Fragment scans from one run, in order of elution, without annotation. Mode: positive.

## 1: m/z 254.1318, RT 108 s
30-100%: 89.0591, 103.0376, 133.0849, 239.1475
5-30%: 131.0695, 177.1119, 195.1207, 207.1216, 208.1278
0-5%: 87.0434, 121.0858, 163.0964, 208.0955, 219.1217

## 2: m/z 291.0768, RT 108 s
30-100%: 289.0881
5-30%: 97.0677, 111.0787, 135.1010, 144.9812, 151.0281, 172.0327, 177.0446, 179.0652, 189.0443, 195.0529, 231.0830, 289.0518, 289.1233

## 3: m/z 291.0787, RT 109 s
30-100%: 289.0887
5-30%: 265.0889
0-5%: 131.0787, 159.0347, 169.0345, 177.0542, 199.9741, 208.0511, 215.1436, 227.2077, 233.0924, 245.1209, 246.0745, 274.0885

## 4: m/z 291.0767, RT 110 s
30-100%: 289.0892
5-30%: 195.0526, 221.0653, 231.0864
0-5%: 113.0694, 115.0034, 170.0161, 203.0646, 235.0586, 244.1811, 259.8305, 268.0604, 288.0603, 289.2234

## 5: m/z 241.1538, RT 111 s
30-100%: 89.0588, 90.0612, 133.0832, 134.0898, 178.1133
5-30%: 87.9427, 97.0673, 131.0686, 133.0648, 148.0589, 181.0870, 195.1292, 196.1214, 239.1469

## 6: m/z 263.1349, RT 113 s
30-100%: 261.1311
5-30%: 263.1367

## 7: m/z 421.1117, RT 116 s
30-100%: 421.1131
5-30%: 130.0218, 132.0784, 146.0224, 157.9962, 228.0676, 231.0120, 245.0668, 248.1101, 264.0718, 327.9133, 349.1901, 411.7277, 419.1588

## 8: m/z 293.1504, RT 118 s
30-100%: 293.1512
5-30%: 109.0671, 116.0702, 138.0709, 182.9448, 186.0872, 203.0788, 204.0721, 213.0969, 231.1156, 238.1224, 275.0591, 277.0975, 288.0392

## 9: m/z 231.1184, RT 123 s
30-100%: 231.1192
5-30%: 81.0306, 130.9991, 148.0825, 151.0642, 155.0662, 181.0145, 184.0973, 185.0713, 207.0492, 208.0590, 213.1198, 217.1388, 221.0221

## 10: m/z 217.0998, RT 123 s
30-100%: 144.0803
5-30%: 113.0589, 133.9249, 137.0981, 145.0862, 147.9937, 172.9499, 183.0101, 190.0695, 194.9395

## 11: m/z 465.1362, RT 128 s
30-100%: 465.1400
5-30%: 159.0668, 186.9585, 221.0763, 242.1072, 279.0019, 283.1821, 325.2325, 329.1541
0-5%: 139.0193, 150.0643, 243.1192, 281.0890, 290.1633

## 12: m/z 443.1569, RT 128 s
30-100%: 215.1353, 349.1844, 379.1978, 443.1558
5-30%: 140.0714, 207.0557, 213.1152, 214.1238, 245.1119, 302.0694, 325.7481, 365.0645, 366.1274, 441.2361

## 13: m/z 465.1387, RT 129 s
30-100%: 465.1389
5-30%: 283.1906
0-5%: 107.0496, 129.0904, 199.1184, 217.1432, 247.0376, 276.9224, 283.1162, 305.1620, 313.1023, 349.1812, 357.1399, 371.1612

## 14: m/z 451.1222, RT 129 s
30-100%: 451.1214
5-30%: 128.0613, 129.9439, 216.0090, 230.0710, 243.0713, 273.0960, 308.0657, 321.1166, 332.1833, 386.0205, 394.1044, 397.1695, 418.2445

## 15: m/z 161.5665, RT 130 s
30-100%: 126.0432, 139.0514, 148.0562
5-30%: 88.0200, 100.9907, 113.0340, 124.1576, 124.9848, 130.0476, 134.0397, 137.0119, 139.1380, 145.0146, 150.0550

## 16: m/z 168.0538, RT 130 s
30-100%: 168.0540
5-30%: 84.9603, 102.9761, 104.0354, 112.9988, 117.0393, 126.0426, 139.0522, 145.0538, 148.0562
0-5%: 113.0372, 135.0490, 145.0314, 151.0920

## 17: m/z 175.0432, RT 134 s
30-100%: 175.0446
5-30%: 95.0828, 146.0405, 155.0433
0-5%: 86.0944, 103.0373, 126.0438, 132.0809, 133.0171, 142.0296, 153.0169, 163.0068

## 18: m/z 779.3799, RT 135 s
30-100%: 509.2184, 779.3780
5-30%: 131.0876, 266.1162, 482.5227, 526.0531, 559.0510, 565.1310, 583.0742, 638.3010, 649.3157, 655.2763, 679.5200, 730.6526

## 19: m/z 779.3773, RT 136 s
30-100%: 509.2203, 779.3780
5-30%: 128.0705, 157.0846, 342.1217, 397.1770, 509.1714, 546.1890, 548.2690, 604.2900, 618.9639, 621.2052, 629.3564, 695.1263

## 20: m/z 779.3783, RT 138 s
30-100%: 509.2202, 779.3755
5-30%: 123.0824, 397.1686, 411.7051, 479.2100, 491.2059, 510.1673, 510.2178, 604.2517, 605.2987, 650.3077
0-5%: 312.0396, 579.2841

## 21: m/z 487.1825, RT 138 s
30-100%: 277.0947, 393.2112, 487.1843
5-30%: 137.0348, 141.0512, 153.0375, 266.0818, 268.0788, 305.1558, 319.1005, 394.2138, 423.2260, 472.1525, 485.2653

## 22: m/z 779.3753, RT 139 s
30-100%: 509.2163, 779.3732
5-30%: 293.0958, 354.1240, 397.1655, 491.2152, 510.2249, 604.2564, 649.3045
0-5%: 379.1596, 446.2780, 563.2500, 619.3099, 667.3330

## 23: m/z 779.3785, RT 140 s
30-100%: 779.3821
5-30%: 397.1692, 509.2199, 510.2147, 649.3221
0-5%: 256.1516, 285.1421, 318.1120, 379.1577, 382.1540, 386.1496, 491.2129, 580.2740, 603.3090

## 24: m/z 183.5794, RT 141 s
30-100%: 126.0431, 161.0646
5-30%: 113.0345, 115.9785, 139.0500, 145.0178, 148.0560, 163.0294, 181.0379
0-5%: 160.0445

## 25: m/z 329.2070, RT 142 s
30-100%: 89.0590, 133.0849, 177.1114, 327.2013
5-30%: 134.0881, 178.1162, 221.1366, 239.1485, 283.1754
0-5%: 90.0627, 195.1214, 329.2054

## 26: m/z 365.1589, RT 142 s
30-100%: 363.1627
5-30%: 305.1578

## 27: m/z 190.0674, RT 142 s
30-100%: 190.0674
5-30%: 126.0423, 139.0501, 146.0609, 161.0648, 168.0526
0-5%: 132.9832, 139.0927, 148.0578, 152.0620, 163.0045, 163.0238, 169.0512, 177.0410

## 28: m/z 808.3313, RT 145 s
30-100%: 808.3269
5-30%: 225.0140, 254.0617, 411.1402, 538.1772, 806.3322
0-5%: 213.0374, 215.0335, 235.0181, 249.0125, 252.0464, 254.0436, 540.1769, 730.5425

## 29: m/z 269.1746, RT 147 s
30-100%: 269.1781
5-30%: 81.0731, 145.1013, 149.1311, 150.0302, 153.8110, 163.1144, 166.8794, 175.1093, 179.1118, 191.1468, 208.1359, 228.0743, 233.1562

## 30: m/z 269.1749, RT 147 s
30-100%: 269.1772
5-30%: 105.0710, 133.1029, 147.1114, 151.1159, 161.1384, 179.1062, 189.1253, 197.1283, 222.9128, 223.1776, 233.1505, 251.1683, 253.1360

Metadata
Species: Homo sapiens
Acquired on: maXis
Study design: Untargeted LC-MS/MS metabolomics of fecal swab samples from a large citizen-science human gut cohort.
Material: feces
Clinical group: unhealthy (not otherwise specified)
Extract: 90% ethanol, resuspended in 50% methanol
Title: AmericanGut3K dataset
Accession: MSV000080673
